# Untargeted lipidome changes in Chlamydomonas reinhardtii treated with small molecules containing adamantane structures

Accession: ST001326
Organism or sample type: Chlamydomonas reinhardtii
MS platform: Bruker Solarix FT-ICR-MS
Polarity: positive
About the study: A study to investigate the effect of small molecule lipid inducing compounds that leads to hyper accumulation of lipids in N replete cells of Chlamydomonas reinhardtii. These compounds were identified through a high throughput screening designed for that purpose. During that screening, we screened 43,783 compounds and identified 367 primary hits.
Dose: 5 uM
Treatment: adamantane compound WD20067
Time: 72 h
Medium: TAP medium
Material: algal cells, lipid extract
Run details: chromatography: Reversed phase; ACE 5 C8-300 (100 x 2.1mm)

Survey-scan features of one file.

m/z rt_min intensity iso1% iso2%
190.882 21.24 3.6e6 - -
254.515 21.24 2.5e6 - -
765.446 21.26 1.1e7 - -
190.876 21.26 9.2e6 - -
190.873 21.26 9.0e6 - -
762.653 21.26 7.8e6 - -
152.506 21.26 6.1e6 - -
254.833 21.26 3.1e6 - -
755.475 21.26 3.0e6 - -
754.989 21.26 2.9e6 - -
762.789 21.26 2.6e6 - -
276.851 21.26 2.4e6 44 -
762.054 21.26 2.3e6 - -
762.593 21.27 1.1e7 - -
382.243 21.27 9.7e6 - -
502.423 21.27 7.8e6 97 -
415.268 21.27 6.4e6 49 -
646.633 21.27 2.8e6 - -
647.102 21.27 2.1e6 - -
646.167 21.27 2.0e6 - -
1509.086 21.28 8.3e6 - -
754.531 21.28 7.9e6 40 14
254.155 21.28 7.8e6 - -
254.506 21.28 6.6e6 25 -
1932.297 21.28 5.2e6 - -
762.730 21.28 3.8e6 - -
754.196 21.28 2.8e6 48 -
381.304 21.29 4.3e6 34 -
804.546 21.29 3.7e6 - -
767.388 21.30 5.9e6 50 -
1506.100 21.30 3.8e6 - -
646.664 21.30 2.7e6 - -
1511.430 21.32 3.7e6 282 -
1512.437 21.32 3.4e6 288 -
680.491 21.32 3.1e6 - -
780.473 21.32 2.1e6 48 -
1508.125 21.33 7.2e6 - -
1514.787 21.33 2.6e6 - -
804.420 21.33 2.3e6 - -
762.301 21.34 9.2e6 41 -
767.449 21.34 6.9e6 - -
767.338 21.35 4.1e6 54 -
754.503 21.35 3.7e6 - -
1670.960 21.35 3.6e6 100 -
780.520 21.35 3.4e6 - -
583.396 21.35 2.5e6 49 -
1513.444 21.35 2.4e6 252 -
790.500 21.36 3.3e6 - -
1923.999 21.36 3.0e6 - -
767.399 21.37 5.7e6 54 -
754.477 21.37 3.5e6 - -
780.538 21.37 2.0e6 - -
680.450 21.38 2.3e6 52 -
1514.865 21.42 3.3e6 - -
926.390 21.43 9.8e6 57 -
926.455 21.43 7.2e6 54 -
463.246 21.43 3.6e6 54 -
789.525 21.43 2.6e6 - -
796.547 21.43 2.5e6 55 -
953.470 21.43 2.4e6 50 -
798.535 21.45 7.9e6 53 -
952.563 21.45 7.7e6 61 -
952.514 21.45 6.4e6 58 24
1936.487 21.45 5.8e6 - -
952.395 21.45 4.4e6 55 24
796.525 21.45 2.6e6 - -
952.467 21.46 4.0e6 - -
1924.020 21.46 2.9e6 - -
646.658 21.46 2.6e6 - -
1672.803 21.47 2.5e6 89 -
1513.727 21.47 2.5e6 - -
796.476 21.47 2.3e6 - -
254.838 21.48 2.7e6 - -
647.103 21.48 2.1e6 - -
646.631 21.49 2.7e6 - -
764.612 21.49 2.3e6 - -
646.168 21.49 2.1e6 - -
832.566 21.50 5.9e6 48 22
769.417 21.52 7.9e6 49 -
832.494 21.52 5.9e6 46 16
755.390 21.52 3.8e6 88 -
805.532 21.52 3.6e6 - -
805.462 21.52 3.4e6 47 -
1515.657 21.52 2.9e6 74 43
1511.348 21.52 2.3e6 72 -
755.491 21.52 2.2e6 95 -
805.411 21.52 2.1e6 45 -
586.429 21.52 2.0e6 - -
382.255 21.53 1.1e7 12 -
1510.704 21.53 1.1e7 86 45
1515.890 21.53 8.8e6 80 44
769.440 21.53 8.1e6 - -
769.464 21.53 7.9e6 47 -
382.243 21.53 6.5e6 43 -
769.353 21.53 5.1e6 45 14
769.392 21.53 4.2e6 49 -
382.286 21.53 3.7e6 40 -
254.840 21.53 3.7e6 - -
382.274 21.53 3.2e6 - -
1517.786 21.53 2.9e6 - -
1516.466 21.53 2.8e6 177 -
806.485 21.53 2.6e6 57 -
254.844 21.53 2.3e6 40 -
384.711 21.53 2.2e6 47 -
755.467 21.53 2.1e6 97 -
766.514 21.54 1.1e7 - -
798.491 21.54 1.0e7 54 18
585.412 21.54 4.5e6 39 -
1515.461 21.54 2.9e6 195 -
2257.181 21.54 2.2e6 135 -
790.539 21.55 2.1e6 - -
799.566 21.56 5.8e6 35 -
798.444 21.57 7.7e6 50 16
399.260 21.57 3.6e6 49 -
1944.866 21.57 2.9e6 - -
798.535 21.58 9.8e6 - -
647.171 21.58 2.3e6 - -
646.240 21.58 2.2e6 - -
646.209 21.60 2.2e6 126 -
799.539 21.62 6.1e6 28 -
769.430 21.63 5.9e6 50 -
1924.013 21.65 3.0e6 - -
1944.883 21.65 3.0e6 - -
954.533 21.66 2.1e6 - -
738.445 21.69 4.3e6 - -
762.493 21.70 3.0e6 - -
646.643 21.70 2.5e6 - -
464.280 21.71 1.0e7 51 -
928.310 21.71 6.6e6 - -
954.525 21.71 4.9e6 - -
1838.791 21.71 2.8e6 - -
738.392 21.71 2.7e6 48 -
933.462 21.71 2.4e6 47 -
769.406 21.73 5.2e6 - -
933.521 21.73 2.8e6 51 27
738.494 21.74 8.6e6 42 14
769.442 21.74 5.0e6 53 -
1484.929 21.74 5.0e6 100 50
790.506 21.74 4.6e6 - -
647.089 21.74 2.1e6 - -
799.525 21.75 2.6e6 - -
1838.397 21.75 2.5e6 102 68
254.849 21.75 2.1e6 - -
1839.030 21.76 1.0e7 112 72
1484.826 21.76 3.3e6 83 59
996.622 21.76 2.2e6 57 -
1352.848 21.76 2.2e6 60 -
464.291 21.77 9.0e6 49 -
1516.807 21.77 7.8e6 - -
309.514 21.77 3.7e6 47 -
1513.747 21.77 2.7e6 - -
770.417 21.77 2.4e6 - -
1516.685 21.77 2.2e6 - -
191.126 21.78 4.9e6 - -
309.529 21.78 3.9e6 41 -
928.344 21.79 9.9e6 57 21
1674.462 21.79 9.3e6 101 55
464.332 21.79 5.9e6 54 -
1928.132 21.79 4.3e6 - -
2048.696 21.79 2.7e6 101 42
1351.846 21.79 2.5e6 - -
309.521 21.79 2.5e6 43 -
309.565 21.79 2.3e6 56 -
600.435 21.79 2.1e6 47 -
798.542 21.80 3.7e6 44 -
2049.195 21.80 3.1e6 - -
1923.993 21.80 3.0e6 - -
254.831 21.81 1.0e7 - -
191.126 21.81 6.1e6 - -
955.532 21.81 5.1e6 - -
764.610 21.81 4.6e6 - -
765.599 21.81 2.7e6 - -
600.450 21.81 2.2e6 - -
1865.051 21.81 2.1e6 115 74
765.640 21.81 2.1e6 - -
1515.801 21.83 8.2e6 - -
382.790 21.83 4.4e6 26 -
837.398 21.83 3.3e6 88 -
1967.679 21.83 2.8e6 - -
585.374 21.83 2.7e6 - -
255.200 21.83 2.2e6 - -
837.524 21.83 2.0e6 105 -
1928.166 21.84 4.1e6 - -
1515.684 21.84 2.7e6 127 -
1677.713 21.84 2.2e6 - -
382.729 21.84 2.0e6 - -
806.514 21.85 6.5e6 29 -
755.447 21.85 5.5e6 91 -
805.411 21.85 4.4e6 48 -
791.505 21.85 2.9e6 - -
477.300 21.85 2.5e6 - -
402.744 21.85 2.5e6 55 -
2340.893 21.85 2.2e6 - -
1675.868 21.86 1.1e7 - -
954.410 21.86 1.1e7 58 19
805.465 21.86 7.9e6 51 -
1510.307 21.86 6.8e6 - -
832.437 21.86 6.3e6 54 -
806.538 21.86 6.1e6 38 -
477.258 21.86 6.1e6 59 -
